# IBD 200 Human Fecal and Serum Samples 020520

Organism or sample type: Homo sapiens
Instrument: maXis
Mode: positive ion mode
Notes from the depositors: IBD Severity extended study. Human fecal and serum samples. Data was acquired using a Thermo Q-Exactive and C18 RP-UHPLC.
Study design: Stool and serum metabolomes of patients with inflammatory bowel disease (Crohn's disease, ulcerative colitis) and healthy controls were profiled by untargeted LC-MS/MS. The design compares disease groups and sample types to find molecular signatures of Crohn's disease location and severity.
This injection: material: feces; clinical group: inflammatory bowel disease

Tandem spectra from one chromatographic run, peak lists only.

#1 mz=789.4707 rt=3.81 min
- large, 20-100%: 789.4470
- small, 0-5%: 788.9253

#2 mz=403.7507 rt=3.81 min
- large, 20-100%: 81.0699,87.0440,89.0587,133.0854,164.0837,235.0375,317.9868

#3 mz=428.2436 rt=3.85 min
- large, 20-100%: 89.0585,133.0815,166.0913,209.0752,425.2137,425.7238,426.1566,426.2164

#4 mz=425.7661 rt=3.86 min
- large, 20-100%: 89.0600,99.0429,133.0865,177.1142,180.1040,304.1687,403.2067

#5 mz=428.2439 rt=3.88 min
- large, 20-100%: 89.0601,133.0857,144.0770,177.1137,180.1024,181.1019,305.0027,425.2137,425.7285,426.2167

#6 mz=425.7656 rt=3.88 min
- large, 20-100%: 89.0643,253.0797,311.1469,403.2163

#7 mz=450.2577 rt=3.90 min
- large, 20-100%: 89.0590,133.0859,139.0091,144.0764,166.0880,177.1096,262.1183,285.1886,290.0954,308.1093,447.2372,447.7379,448.2323

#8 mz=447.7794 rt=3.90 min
- large, 20-100%: 86.0963,89.0587,133.0849,144.0766,166.0889,177.1115,221.1373,262.1179,398.6826,428.1390

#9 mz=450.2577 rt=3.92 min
- large, 20-100%: 133.0867,221.1399,308.9999,405.1663,447.2346,447.7351,448.2094

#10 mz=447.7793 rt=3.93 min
- large, 20-100%: 89.0588,133.0887,144.0758,166.0862,428.1308

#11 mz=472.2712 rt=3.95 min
- large, 20-100%: 89.0591,133.0846,144.0771,177.1116,469.2495,469.7523
- medium, 5-20%: 166.0925,221.1374,229.1529,331.1566,383.0370,470.2522

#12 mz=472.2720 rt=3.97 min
- large, 20-100%: 82.9443,133.0846,177.1107,229.1538,284.1430,447.7398,469.2511,469.7542,470.2388,470.4346

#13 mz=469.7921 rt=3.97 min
- large, 20-100%: 89.0600,102.0669,124.0806,133.0865,144.0779,155.0973,177.1120
- medium, 5-20%: 277.0831

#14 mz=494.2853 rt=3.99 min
- large, 20-100%: 89.0604,133.0832,144.0766,166.0880,177.1126,188.1069,205.0308,206.0792,209.0478,491.2608,491.7662,492.2678
- medium, 5-20%: 281.0388

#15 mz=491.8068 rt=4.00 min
- large, 20-100%: 89.0602,133.0849,144.0764,166.0886,177.1167,181.1123,192.1081,357.1503

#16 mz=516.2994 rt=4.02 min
- large, 20-100%: 89.0626,133.0869,144.0753,166.0901,177.1129,210.1160,221.1351,303.1711,513.2758,513.7737,514.2770
- medium, 5-20%: 395.1965

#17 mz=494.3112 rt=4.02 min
- large, 20-100%: 80.0544,89.0599,102.0673,133.0853,177.1104
- medium, 5-20%: 73.0291,122.0651,124.0800,146.0930,155.0959,286.0288

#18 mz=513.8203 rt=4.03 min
- large, 20-100%: 89.0608,133.0848,144.0765,166.0898,177.1112,210.1088,221.1415,263.1599,505.2983,511.2297
- medium, 5-20%: 129.1062,276.1549,441.4290,507.2830

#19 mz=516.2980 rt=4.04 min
- large, 20-100%: 89.0615,102.0659,123.0398,124.0839,133.0854,144.0753,166.0865,177.1128,513.2724,513.7792
- medium, 5-20%: 313.1516,389.1943

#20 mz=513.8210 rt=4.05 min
- large, 20-100%: 89.0594,124.0801,133.0861,155.0968,177.1126,188.1062
- medium, 5-20%: 102.0669,117.0895,134.0910,144.0804,166.0910,221.1391,286.1426

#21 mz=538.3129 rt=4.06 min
- large, 20-100%: 86.0918,89.0593,133.0851,144.0777,166.0925,177.1099,210.1162,221.1382,287.1395,381.6708,519.8295,535.2876,535.7947,536.2908

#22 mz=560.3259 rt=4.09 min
- large, 20-100%: 89.0594,133.0849,144.0762,166.0895,177.1114,188.1022,221.1392,557.2965,557.7977
- medium, 5-20%: 122.0634,185.1275,285.1372,524.7567,549.6731,558.8184

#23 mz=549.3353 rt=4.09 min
- large, 20-100%: 89.0598,133.0854,144.0771,166.0895,177.1113,188.1022,221.1383
- medium, 5-20%: 122.0604,135.0874,175.0966,210.1152,232.1251,265.1630

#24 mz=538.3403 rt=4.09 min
- large, 20-100%: 80.0534,89.0594,102.0685,124.0798,133.0848,177.1121
- medium, 5-20%: 131.0691,134.0878,144.0744,146.0942,155.0977,166.0911,199.1265,221.1381,223.1619,239.1476,486.2524,535.2870,535.7877

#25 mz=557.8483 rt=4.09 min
- large, 20-100%: 89.0586,133.0847,144.0769,166.0886,177.1106,188.1047
- medium, 5-20%: 90.0628,128.0678,210.1141,253.1272,496.8306,525.1389

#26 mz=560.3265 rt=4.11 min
- large, 20-100%: 89.0595,102.0671,133.0863,144.0769,177.1120
- medium, 5-20%: 90.0637,115.0743,124.0810,131.0705,135.0900,146.0932,155.0986,166.0899,168.1115,178.1142,199.1259,210.1126,232.1295,265.1636,276.1522,557.3082,557.8083

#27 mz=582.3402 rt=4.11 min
- large, 20-100%: 89.0594,122.0618,133.0857,144.0761,166.0889,188.0992,210.1129,221.1386,232.1330,579.3080,579.8167,580.3095,580.8169
- medium, 5-20%: 177.1132,222.1437,295.1577,431.1700,558.9351,571.3210

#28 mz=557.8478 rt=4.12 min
- large, 20-100%: 89.0594,133.0854,177.1111
- medium, 5-20%: 80.0532,90.0690,124.0803,131.0750,144.0757,155.0986,166.0928,168.1048,178.1130,210.1192,221.1373,303.1704,526.1522

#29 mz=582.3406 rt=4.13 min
- large, 20-100%: 89.0590,133.0845,144.0772,166.0898,177.1095,188.1041,221.1383,276.1540,579.8175
- medium, 5-20%: 153.0891,254.1433,574.2750,579.3127,580.3239

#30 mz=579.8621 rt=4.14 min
- large, 20-100%: 89.0595,124.0802,133.0848,144.0772,166.0905,177.1129,201.1177,210.1124,221.1328
- medium, 5-20%: 80.0546,87.0441,134.0877,146.0953,188.1024,209.7825,254.1434,265.1660,435.5309

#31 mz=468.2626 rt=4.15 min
- large, 20-100%: 343.1648,344.1746
- medium, 5-20%: 207.1115,211.1234,269.1270,285.1588,345.1751

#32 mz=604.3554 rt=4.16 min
- large, 20-100%: 87.0453,89.0608,133.0868,144.0772,166.0885,167.0927,177.1132,188.1019,210.1118,359.1545,482.2318,483.2415,589.2999,601.3278,601.8325
- medium, 5-20%: 90.0611,221.1338,257.1183,391.1940,398.8578,602.2672

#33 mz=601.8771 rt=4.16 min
- large, 20-100%: 89.0596,133.0855,144.0765,166.0876,177.1124,188.1030,210.1150,232.1316
- medium, 5-20%: 117.0884,254.1389,566.2507,593.3453

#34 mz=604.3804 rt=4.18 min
- large, 20-100%: 89.0596,133.0856,177.1119
- medium, 5-20%: 87.0443,102.0682,111.0729,124.0784,144.0749,146.0927,155.0975,188.1013,221.1376,265.1644,359.1580,482.2281,589.2966
- small, 0-5%: 131.0668

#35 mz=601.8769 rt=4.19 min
- large, 20-100%: 89.0598,133.0859,146.0929,177.1098
- medium, 5-20%: 73.0291,102.0671,124.0797,155.0991,157.0850,175.0976,188.1054,199.1231,221.1373,254.1398,287.1778,397.2651,593.3486

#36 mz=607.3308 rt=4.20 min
- large, 20-100%: 89.0596,133.0870,358.1519,359.1598,604.3356,604.8372
- medium, 5-20%: 80.0548,102.0706,124.0809,131.0695,146.0938,177.1091,228.1291,330.1533,360.1609,464.2105,465.2378,466.2338,467.2254,468.2431,482.2180,605.3411

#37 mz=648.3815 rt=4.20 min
- large, 20-100%: 89.0592,133.0839,144.0766,166.0879,177.1125,188.1025,210.1143,232.1271,276.1532,645.0139,645.3550,645.8788,646.3708
- medium, 5-20%: 254.1409,347.1548,495.1211,554.2458,634.3412,637.8727

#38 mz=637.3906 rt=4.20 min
- large, 20-100%: 89.0597,133.0852,144.0758,166.0896,177.1122,188.1035,210.1148,221.1384
- medium, 5-20%: 117.0884,131.0706,134.0891,155.1007,157.0834,175.0923,199.1194,232.1256,265.1671,579.6588,602.0312,634.3274,634.8418,635.3969

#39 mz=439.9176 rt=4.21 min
- large, 20-100%: 437.8992,438.2308
- medium, 5-20%: 139.0078,166.0913,188.1008,193.0787,232.1282

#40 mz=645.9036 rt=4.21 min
- large, 20-100%: 89.0584,133.0848,144.0764,177.1110,188.1017,644.0107
- medium, 5-20%: 134.0869,166.0883,210.1161,232.1289,239.1497,254.1413,276.1595,498.0106,550.1103,607.1959,637.8718,644.2261

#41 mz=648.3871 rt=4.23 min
- large, 20-100%: 89.0594,124.0806,133.0854,144.0757,155.0992,177.1124
- medium, 5-20%: 73.0653,80.0544,102.0669,131.0745,134.0884,166.0903,168.1102,188.1020,199.1248,210.1136,221.1379,232.1330,265.1621,298.1704,645.3588,645.8926

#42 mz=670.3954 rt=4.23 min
- large, 20-100%: 89.0594,133.0861,144.0752,166.0900,177.1118,188.1018,210.1203,221.1423,298.1672,667.8736,668.3843
- medium, 5-20%: 87.0440,187.0978,232.1368,276.1539,287.1423,623.0674,667.3643

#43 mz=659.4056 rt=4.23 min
- large, 20-100%: 89.0595,133.0852,144.0755,166.0895,177.1114,188.1029,210.1157
- medium, 5-20%: 80.0542,117.0927,124.0803,134.0886,145.0785,211.1150,221.1382,223.1509,254.1412,276.1515,353.2176,391.1969,518.2452,622.0325,657.3734

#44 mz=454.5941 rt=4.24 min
- large, 20-100%: 89.0587,133.0853,177.1117,452.9063
- medium, 5-20%: 144.0748,166.0877,188.1041,281.1321,437.8919

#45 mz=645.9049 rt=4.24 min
- large, 20-100%: 89.0591,133.0857,155.0967,177.1111,221.1368,644.0095
- medium, 5-20%: 80.0531,102.0672,117.0911,124.0804,135.0974,146.0938,168.1061,188.1011,199.1240,265.1659,441.2739
- small, 0-5%: 87.0511,490.1861

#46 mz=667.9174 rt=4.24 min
- large, 20-100%: 89.0605,133.0859,144.0760,166.0898,177.1092,188.0999,232.1316,254.1415,622.0278
- medium, 5-20%: 134.0903,155.0947,179.1285,199.1219,210.1214,465.4221

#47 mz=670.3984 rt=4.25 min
- large, 20-100%: 89.0593,133.0856,146.0923,155.0992,177.1118,188.0993,221.1378
- medium, 5-20%: 80.0545,102.0664,117.0923,124.0803,144.0768,166.0912,175.0958,199.1233,210.1180,232.1267,276.1537,309.1894,622.0230,659.3842,668.4048

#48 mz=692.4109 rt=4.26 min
- large, 20-100%: 133.0857,144.0773,166.0913,177.1104,178.1161,188.1030,210.1135,221.1344,681.9067,689.8779,689.9152,690.4065,690.9097
- medium, 5-20%: 73.0648,134.0858,232.1241,265.1660,479.5114,689.3688

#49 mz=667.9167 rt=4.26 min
- large, 20-100%: 89.0592,133.0857,155.0999,177.1124,622.0317
- medium, 5-20%: 102.0657,111.0710,124.0799,144.0743,146.0910,166.0903,175.0945,188.1041,199.1260,210.1162,221.1386,243.1516,298.1697,371.2299,659.3856,665.2937

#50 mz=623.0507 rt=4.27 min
- large, 20-100%: 477.9897,540.0069,558.0168
- medium, 5-20%: 289.9424,290.9269,331.9531,351.9620,393.9705,413.9770,415.9710,455.9853,457.9819,475.9948,541.0102
- small, 0-5%: 269.9367,291.9364,395.9649,559.0194

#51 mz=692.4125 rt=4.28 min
- large, 20-100%: 89.0592,133.0852,144.0761,155.0966,177.1132,199.1245,221.1359
- medium, 5-20%: 87.0438,102.0670,146.0944,166.0914,188.1020,210.1187,243.1495,254.1425,265.1635,276.1619,353.2196,441.2703,628.0515,689.3790,689.8769

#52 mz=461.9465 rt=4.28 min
- large, 20-100%: 80.0541,89.0592,102.0671,124.0807,133.0847,177.1105
- medium, 5-20%: 58.0417,73.0279,87.0432,144.0770,146.0902,155.0970,166.0862,210.1195,221.1383,391.2017
- small, 0-5%: 168.1072,232.1408,375.1876

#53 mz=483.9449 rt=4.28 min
- large, 20-100%: 133.0859,177.1118,210.1150,481.9254,482.2601
- medium, 5-20%: 89.0596,144.0749,166.0883,167.1138,221.1402,481.2682

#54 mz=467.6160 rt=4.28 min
- large, 20-100%: 89.0590,133.0853,146.0927,177.1109
- medium, 5-20%: 67.0155,73.0279,80.0540,87.0436,102.0661,131.0668,134.0878,144.0750,165.0834,166.0884,188.0956,221.1358,232.1288,344.1766,349.1760,393.2065,465.1607
- small, 0-5%: 178.1112

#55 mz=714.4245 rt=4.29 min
- large, 20-100%: 89.0610,133.0857,144.0744,166.0902,177.1152,188.1025,210.1172,232.1279,265.1661,711.4009,711.9221,712.4356
- medium, 5-20%: 254.1402,576.4924,703.4052,704.4051

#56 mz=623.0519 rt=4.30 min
- large, 20-100%: 393.9699,477.9900,540.0063,558.0167
- medium, 5-20%: 331.9525,351.9588,413.9761,415.9742,455.9910,457.9866,475.9911,478.9962,541.0073
- small, 0-5%: 269.9405,289.9438

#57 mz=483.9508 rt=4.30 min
- large, 20-100%: 89.0603,124.0780,133.0860,144.0780,146.0949,166.0874,177.1113,221.1383,481.9246,482.2583
- medium, 5-20%: 80.0538,87.0423,102.0658,122.0624,131.0656,155.0997,188.1022,199.1301,309.1638,377.2038,393.2150,419.2326

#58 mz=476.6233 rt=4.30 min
- large, 20-100%: 89.0591,102.0666,124.0791,133.0848,177.1123
- medium, 5-20%: 73.0277,80.0546,87.0442,90.0632,137.0623,144.0766,166.0901,199.1324,221.1389,265.1653
- small, 0-5%: 131.0685,408.1103

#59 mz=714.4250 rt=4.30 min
- large, 20-100%: 89.0591,102.0683,124.0792,133.0850,177.1122,221.1355,265.1663
- medium, 5-20%: 87.0423,113.0616,117.0920,146.0922,155.1000,175.1035,199.1273,210.1155,353.2213,703.4034,711.9241,712.4184

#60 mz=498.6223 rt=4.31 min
- large, 20-100%: 133.0857,144.0761,177.1122,496.5999,496.9302
- medium, 5-20%: 89.0613,124.0771,145.0807,166.0892,188.1060,196.0941,210.1156,232.1289,237.1188,276.1259,276.1539,337.2484,339.1786
